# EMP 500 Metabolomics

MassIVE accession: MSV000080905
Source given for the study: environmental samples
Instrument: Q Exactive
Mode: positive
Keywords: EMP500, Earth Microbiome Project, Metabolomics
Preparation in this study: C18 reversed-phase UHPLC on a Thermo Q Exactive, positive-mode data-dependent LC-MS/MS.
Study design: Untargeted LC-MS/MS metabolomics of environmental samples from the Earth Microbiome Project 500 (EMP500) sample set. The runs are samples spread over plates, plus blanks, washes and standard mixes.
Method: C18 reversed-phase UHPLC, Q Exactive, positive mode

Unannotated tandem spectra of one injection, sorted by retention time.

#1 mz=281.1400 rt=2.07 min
high (20-100%) | 71.049,87.044,93.070,95.049,95.085,99.044,107.086,109.065,112.050,139.037,159.117,161.096,165.089,205.122,217.074,245.154,263.127,263.165

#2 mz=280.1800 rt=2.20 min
high (20-100%) | 81.070,93.070,95.049,99.044,107.085,109.065,119.086,123.080,124.076,125.096,133.101,135.080,189.112,220.097,227.127,234.134,245.138,262.180

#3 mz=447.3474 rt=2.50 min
high (20-100%) | 81.070,85.065,93.070,95.049,95.086,97.065,99.044,107.086,109.065,109.101,121.101,123.080,125.096,143.107,145.101,149.060,149.096,163.112

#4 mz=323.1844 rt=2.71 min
high (20-100%) | 323.183
mid (5-20%) | 81.070,85.065,93.070,95.085,99.044,107.086,109.065,121.101,123.080,135.080,149.096,153.091,163.112,287.164,305.174,305.220,306.079

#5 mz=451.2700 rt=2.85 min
high (20-100%) | 451.272
mid (5-20%) | 81.070,93.070,95.086,99.044,105.070,107.085,109.065,109.101,119.085,121.101,123.080,125.096,133.101,145.101,159.117,335.183,397.314

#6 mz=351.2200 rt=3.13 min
high (20-100%) | 87.044,93.070,95.085,99.044,107.086,121.101,219.138,351.215
mid (5-20%) | 69.070,81.070,109.065,109.101,119.086,125.096,135.117,183.102,315.195,333.206

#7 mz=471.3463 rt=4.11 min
high (20-100%) | 69.070,71.086,81.070,83.086,93.070,95.086,107.085,109.101,121.101,123.117,137.132,155.143,173.096,275.163,299.200,353.248,453.337,471.350

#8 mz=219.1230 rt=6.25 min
high (20-100%) | 87.044,137.923,155.933
mid (5-20%) | 153.937,154.938,178.950,201.074
low (0-5%) | 59.050,135.926,136.925,173.944,177.077,177.114

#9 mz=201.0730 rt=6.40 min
high (20-100%) | 201.073
mid (5-20%) | 128.143
low (0-5%) | 60.045,93.043,114.956

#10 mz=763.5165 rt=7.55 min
high (20-100%) | 59.061,101.071
mid (5-20%) | 60.045

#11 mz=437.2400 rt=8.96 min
high (20-100%) | 437.236
mid (5-20%) | 149.023
low (0-5%) | 72.939,189.796
